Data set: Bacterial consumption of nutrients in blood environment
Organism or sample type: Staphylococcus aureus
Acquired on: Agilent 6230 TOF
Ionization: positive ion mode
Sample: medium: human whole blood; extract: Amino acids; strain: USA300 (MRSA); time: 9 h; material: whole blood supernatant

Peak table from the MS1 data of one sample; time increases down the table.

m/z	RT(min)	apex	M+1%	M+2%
271.179	9.29	1.6e4	-	-
87.051	9.29	1.5e4	-	-
493.304	9.29	1.4e4	-	-
475.325	9.29	1.3e4	46	-
83.056	9.29	1.2e4	-	-
575.264	9.29	9.1e3	64	-
365.162	9.29	9.1e3	-	-
526.781	9.29	8.7e3	-	-
534.785	9.29	8.6e3	-	-
472.110	9.29	7.8e3	-	-
635.417	9.29	7.6e3	-	-
100.003	9.29	7.5e3	-	-
517.808	9.29	7.0e3	-	-
206.895	9.31	3.7e4	-	-
567.285	9.31	1.9e4	59	-
276.881	9.31	9.5e3	-	-
182.066	9.31	8.3e3	-	-
662.737	9.31	8.3e3	-	-
290.857	9.32	2.0e4	-	-
472.331	9.32	1.6e4	59	-
401.277	9.32	1.0e4	-	-
365.174	9.32	8.9e3	-	-
182.145	9.32	8.8e3	-	-
575.273	9.32	8.4e3	69	-
464.343	9.32	8.2e3	51	-
131.113	9.34	3.1e4	-	-
471.105	9.34	3.0e4	-	-
533.783	9.34	2.9e4	73	-
525.796	9.34	2.0e4	-	-
290.846	9.34	1.9e4	-	-
124.077	9.34	1.9e4	-	-
358.834	9.34	1.8e4	-	-
69.041	9.34	1.8e4	-	-
567.278	9.34	1.7e4	65	-
233.077	9.34	1.7e4	-	-
82.986	9.34	1.4e4	-	-
163.948	9.34	1.2e4	-	-
567.777	9.34	1.2e4	-	-
559.289	9.34	1.1e4	-	-
442.796	9.34	1.1e4	-	-
473.326	9.34	1.1e4	-	-
472.824	9.34	9.2e3	-	-
464.335	9.34	8.1e3	-	-
360.977	9.34	6.9e3	-	-
391.079	9.34	6.6e3	-	-
358.844	9.36	1.7e4	-	-
526.787	9.36	9.0e3	-	-
679.442	9.36	7.1e3	-	-
374.819	9.36	6.9e3	-	-
442.805	9.37	1.1e4	-	-
113.005	9.37	1.0e4	-	-
678.711	9.37	7.1e3	-	-
123.010	9.39	3.5e4	-	-
157.044	9.39	1.7e4	-	-
401.123	9.39	1.4e4	-	-
149.014	9.39	1.4e4	-	-
416.279	9.39	1.3e4	-	-
510.783	9.39	1.2e4	-	-
326.886	9.39	1.0e4	-	-
448.254	9.39	9.8e3	-	-
401.267	9.39	9.7e3	-	-
358.979	9.39	9.6e3	-	-
276.871	9.39	8.9e3	-	-
208.882	9.39	8.7e3	-	-
241.164	9.41	2.6e4	-	-
233.088	9.41	1.7e4	-	-
321.146	9.41	8.6e3	-	-
277.115	9.42	1.3e4	-	-
510.792	9.42	1.2e4	-	-
142.121	9.42	8.3e3	-	-
594.751	9.42	7.8e3	-	-
416.055	9.42	7.2e3	-	-
415.042	9.44	3.2e4	-	-
194.116	9.44	2.7e4	-	-
241.153	9.44	2.6e4	-	-
144.978	9.44	2.4e4	-	-
156.044	9.44	2.1e4	-	-
150.124	9.44	1.6e4	-	-
503.334	9.44	1.5e4	-	-
116.116	9.44	1.3e4	-	-
547.361	9.44	1.2e4	-	-
112.891	9.44	1.1e4	-	-
120.101	9.44	1.1e4	-	-
192.908	9.44	9.9e3	-	-
445.293	9.44	8.9e3	-	-
266.153	9.44	8.8e3	-	-
141.028	9.44	8.2e3	-	-
430.248	9.44	7.5e3	-	-
357.240	9.44	7.4e3	-	-
169.085	9.44	7.0e3	-	-
482.281	9.44	6.7e3	-	-
147.105	9.46	1.0e4	-	-
208.893	9.46	9.2e3	-	-
409.196	9.46	7.7e3	-	-
182.146	9.47	9.9e3	-	-
482.288	9.47	7.5e3	-	-
397.237	9.47	7.4e3	-	-
526.770	9.47	7.2e3	-	-
400.124	9.49	3.1e4	-	-
371.252	9.49	2.8e4	-	-
87.087	9.49	1.5e4	-	-
127.011	9.49	1.4e4	-	-
173.072	9.49	1.4e4	-	-
164.088	9.49	1.3e4	-	-
158.149	9.49	9.7e3	-	-
133.083	9.49	9.4e3	-	-
182.135	9.49	9.1e3	-	-
424.287	9.49	8.2e3	-	-
108.038	9.49	8.0e3	-	-
236.122	9.49	7.7e3	-	-
505.185	9.49	7.7e3	-	-
416.045	9.49	7.0e3	-	-
460.310	9.49	6.6e3	-	-
459.318	9.51	2.0e4	-	-
401.130	9.51	1.4e4	-	-
124.021	9.52	7.6e3	-	-
357.249	9.56	7.5e3	-	-
417.285	9.56	6.7e3	-	-
257.112	9.57	2.4e4	-	-
127.020	9.57	1.4e4	-	-
424.292	9.57	9.8e3	-	-
123.018	9.59	3.5e4	-	-
430.258	9.59	1.0e4	-	-
168.049	9.59	6.6e3	-	-
266.163	9.62	8.6e3	-	-
517.250	9.62	8.4e3	-	-
231.110	9.62	8.4e3	-	-
505.191	9.62	8.3e3	-	-
245.126	9.62	6.6e3	-	-
431.257	9.62	6.6e3	-	-
157.053	9.64	1.7e4	-	-
275.086	9.64	1.6e4	-	-
112.900	9.64	1.2e4	-	-
429.298	9.64	9.1e3	-	-
387.106	9.64	7.1e3	-	-
497.262	9.67	1.2e4	-	-
236.135	9.67	1.0e4	-	-
141.038	9.67	8.7e3	-	-
422.309	9.69	1.6e4	-	-
311.136	9.69	1.2e4	-	-
769.156	9.69	8.7e3	-	-
485.267	9.72	1.1e4	-	-
385.292	9.72	8.1e3	-	-
322.195	9.74	7.8e3	-	-
295.217	9.77	9.7e3	-	-
355.278	9.77	7.6e3	-	-
485.266	9.79	1.2e4	-	-
520.346	9.79	8.3e3	-	-
458.390	9.79	7.7e3	-	-
147.105	9.81	1.4e4	-	-
429.309	9.86	9.8e3	-	-
137.078	9.86	9.3e3	-	-
578.392	9.86	8.4e3	-	-
230.172	9.89	9.2e3	-	-
169.094	9.91	8.5e3	-	-
490.228	9.91	8.3e3	-	-
482.301	9.91	7.3e3	-	-
267.118	9.94	1.1e4	-	-
293.178	9.94	6.9e3	-	-
111.053	9.96	9.8e3	-	-
508.257	9.96	7.3e3	-	-
278.998	9.97	7.3e3	-	-
278.994	9.99	9.0e3	-	-
316.949	10.01	7.3e3	-	-
263.025	10.02	7.7e3	-	-
300.976	10.04	1.2e4	-	-
263.022	10.04	7.8e3	-	-
228.158	10.06	8.4e3	-	-
355.279	10.06	7.1e3	-	-
148.125	10.12	6.9e3	-	-
258.152	10.14	2.5e4	-	-
207.212	10.14	2.0e4	-	-
61.048	10.17	1.0e4	-	-
116.120	10.27	2.2e4	-	-
322.198	10.27	8.1e3	-	-
84.914	10.27	7.8e3	-	-
457.351	10.27	6.6e3	-	-
148.124	10.29	7.8e3	-	-
96.924	10.31	8.0e3	-	-
165.107	10.31	7.4e3	-	-
186.228	10.34	2.5e4	-	-
125.066	10.34	9.2e3	-	-
243.188	10.37	8.2e3	-	-
526.435	10.37	7.1e3	-	-
466.339	10.37	6.6e3	-	-
190.052	10.39	3.3e4	-	-
321.203	10.39	7.7e3	-	-
243.191	10.39	7.7e3	-	-
282.287	10.39	6.6e3	-	-
285.001	10.41	1.2e4	-	-
300.974	10.42	1.6e4	-	-
263.019	10.42	1.5e4	-	-
278.994	10.42	1.2e4	-	-
300.977	10.44	1.5e4	-	-
338.932	10.44	7.1e3	-	-
85.084	10.44	7.0e3	-	-
322.957	10.45	9.6e3	-	-
209.108	10.45	7.4e3	-	-
487.363	10.47	9.0e3	-	-
482.409	10.47	8.8e3	-	-
214.135	10.47	8.0e3	-	-
136.120	10.47	7.0e3	-	-
162.146	10.50	9.4e3	-	-
255.053	10.54	2.6e4	-	-
295.211	10.55	8.0e3	-	-
166.099	10.57	7.1e3	-	-
135.120	10.57	6.9e3	-	-
385.297	10.59	8.3e3	-	-
370.080	10.59	7.3e3	-	-
88.111	10.64	2.6e4	-	-
116.118	10.64	2.1e4	-	-
430.256	10.64	9.7e3	-	-
315.151	10.65	1.5e4	24	-
148.075	10.65	7.9e3	-	-
462.867	10.65	7.1e3	-	-
214.058	10.67	2.1e4	23	-
427.102	10.67	1.8e4	-	-
298.134	10.69	3.3e4	25	-
449.083	10.69	6.7e3	-	-
157.055	10.70	1.2e4	-	-
229.135	10.72	6.8e3	-	-
162.148	10.74	1.1e4	-	-
355.280	10.74	9.5e3	-	-
304.087	10.74	9.4e3	-	-
241.158	10.74	6.9e3	-	-
304.091	10.75	9.6e3	-	-
112.901	10.75	6.6e3	-	-
165.110	10.77	1.3e4	-	-
166.102	10.77	8.1e3	-	-
585.275	10.77	7.2e3	-	-
497.257	10.77	6.7e3	-	-
224.086	10.79	8.3e3	-	-
94.070	10.80	8.3e3	-	-
135.117	10.80	7.4e3	-	-
243.148	10.80	7.0e3	-	-
185.071	10.82	7.6e3	-	-
305.168	10.82	7.4e3	-	-
395.176	10.82	7.0e3	-	-
604.391	10.82	7.0e3	83	-
210.121	10.82	6.9e3	-	-
409.193	10.82	6.9e3	-	-
178.129	10.84	3.5e4	-	-
596.402	10.84	1.8e4	67	-
405.117	10.84	1.1e4	-	-
155.129	10.84	9.8e3	-	-
182.131	10.84	8.9e3	-	-
588.416	10.84	8.7e3	83	-
266.160	10.84	8.5e3	-	-
273.170	10.84	7.3e3	-	-
233.085	10.84	7.1e3	-	-
424.294	10.84	7.0e3	-	-
140.036	10.85	3.3e4	-	-
87.060	10.85	1.8e4	-	-
155.132	10.85	1.1e4	-	-
130.100	10.85	8.2e3	-	-
282.288	10.85	7.0e3	-	-
261.139	10.87	1.2e4	-	-
137.074	10.89	1.4e4	-	-
143.151	10.89	1.3e4	-	-
266.168	10.89	8.6e3	-	-
137.106	10.89	7.1e3	-	-
146.984	10.90	1.6e4	-	-
116.075	10.90	8.2e3	-	-
61.046	10.92	1.7e4	-	-
230.166	10.92	6.8e3	-	-
136.121	10.94	7.8e3	-	-
429.320	10.94	7.7e3	-	-
290.072	10.95	9.4e3	-	-
285.171	10.97	8.3e3	-	-
166.098	10.97	8.1e3	-	-
293.179	10.97	8.1e3	-	-
144.986	11.00	3.4e4	-	-
305.163	11.00	8.5e3	-	-
242.931	11.02	2.0e4	-	-
582.331	11.02	1.9e4	-	-
304.087	11.04	8.6e3	-	-
61.082	11.07	9.7e3	-	-
258.115	11.10	3.4e4	-	-
280.098	11.10	2.4e4	-	-
296.072	11.10	1.1e4	-	-
322.203	11.14	1.2e4	-	-
241.027	11.14	7.3e3	-	-
378.906	11.17	1.1e4	-	-
365.172	11.20	6.9e3	-	-
582.331	11.22	2.4e4	38	-
298.059	11.22	2.3e4	-	-
604.313	11.22	7.9e3	-	-
446.893	11.22	7.8e3	-	-
153.113	11.24	7.9e3	-	-
116.117	11.25	2.8e4	-	-
271.185	11.27	3.0e4	25	-
226.957	11.29	1.6e4	-	-
232.902	11.29	6.7e3	-	-
193.101	11.30	7.0e3	-	-
95.066	11.32	1.8e4	-	-
310.918	11.32	1.3e4	-	-
348.087	11.32	1.0e4	-	-
364.059	11.32	8.8e3	-	-
193.105	11.32	7.5e3	-	-
172.193	11.32	6.9e3	-	-
111.050	11.34	2.0e4	-	-
265.181	11.34	1.7e4	-	-
252.171	11.34	8.6e3	-	-
319.161	11.34	7.0e3	-	-
283.117	11.34	6.8e3	-	-
156.052	11.35	2.1e4	-	-
170.129	11.35	8.6e3	-	-
294.945	11.37	9.6e3	-	-
127.022	11.37	6.6e3	-	-
69.046	11.39	2.8e4	-	-
269.106	11.39	2.4e4	-	-
265.176	11.39	1.7e4	-	-
241.092	11.39	7.2e3	-	-
189.056	11.40	3.4e4	-	-
311.141	11.42	1.2e4	-	-
166.105	11.42	1.1e4	-	-
353.134	11.42	7.6e3	-	-
255.112	11.42	6.7e3	-	-
422.307	11.44	8.6e3	-	-
339.209	11.45	7.5e3	-	-
285.111	11.45	7.1e3	-	-
424.291	11.45	6.5e3	-	-
182.139	11.47	2.4e4	-	-
109.078	11.47	2.1e4	-	-
277.160	11.47	9.3e3	-	-
191.053	11.47	8.9e3	-	-
86.061	11.47	8.1e3	-	-
137.109	11.47	7.9e3	-	-
369.242	11.47	7.4e3	-	-
258.039	11.47	7.1e3	-	-
276.162	11.49	7.9e3	-	-
80.949	11.49	7.8e3	-	-
128.075	11.49	7.2e3	-	-
169.089	11.50	2.5e4	-	-
210.117	11.50	1.1e4	-	-
255.107	11.50	7.6e3	-	-
362.933	11.50	7.0e3	-	-
130.096	11.52	1.3e4	-	-
241.028	11.52	9.2e3	-	-
133.132	11.54	3.4e4	-	-
251.118	11.54	1.2e4	-	-
327.135	11.54	1.0e4	-	-
505.193	11.54	8.3e3	-	-
153.101	11.54	7.6e3	-	-
188.206	11.55	2.1e4	-	-
337.179	11.57	1.8e4	-	-
241.087	11.57	8.9e3	-	-
279.151	11.57	8.3e3	-	-
160.088	11.57	7.9e3	-	-
283.114	11.57	7.4e3	-	-
369.237	11.57	7.4e3	-	-
268.151	11.57	7.1e3	-	-
263.170	11.57	6.6e3	-	-
259.143	11.59	1.7e4	-	-
429.301	11.59	6.9e3	-	-
355.283	11.60	1.3e4	-	-
131.574	11.60	9.5e3	-	-
277.159	11.60	9.0e3	-	-
172.192	11.60	7.3e3	-	-
217.011	11.60	7.1e3	-	-
385.295	11.62	8.5e3	-	-
158.967	11.64	2.4e4	-	-
143.070	11.64	1.0e4	-	-
166.598	11.64	1.0e4	-	-
86.096	11.64	9.6e3	-	-
287.101	11.64	8.8e3	-	-
193.101	11.64	8.8e3	-	-
196.100	11.64	7.8e3	-	-
283.107	11.64	7.6e3	-	-
297.151	11.64	7.3e3	-	-
207.066	11.65	1.9e4	-	-
165.106	11.65	1.7e4	-	-
337.177	11.65	1.7e4	-	-
199.996	11.65	1.4e4	-	-
273.169	11.65	8.6e3	-	-
235.144	11.65	7.2e3	-	-
57.071	11.65	7.1e3	-	-
170.128	11.67	1.0e4	-	-
138.583	11.67	9.1e3	-	-
391.086	11.67	8.3e3	-	-
167.098	11.67	6.8e3	-	-
87.056	11.69	2.9e4	-	-
722.300	11.69	2.4e4	38	-
155.128	11.69	1.8e4	-	-
251.119	11.69	1.5e4	-	-
215.129	11.69	1.4e4	-	-
319.170	11.69	1.2e4	30	-
62.061	11.69	7.7e3	-	-
492.322	11.69	7.4e3	-	-
706.326	11.70	2.3e4	35	-
158.157	11.70	1.5e4	-	-
484.327	11.70	1.5e4	-	-
149.065	11.70	9.9e3	-	-
198.120	11.70	8.4e3	-	-
200.042	11.72	1.8e4	-	-
194.036	11.72	1.2e4	-	-
293.166	11.72	1.2e4	-	-
277.167	11.72	9.9e3	-	-
143.003	11.72	8.3e3	-	-
231.140	11.72	7.9e3	-	-
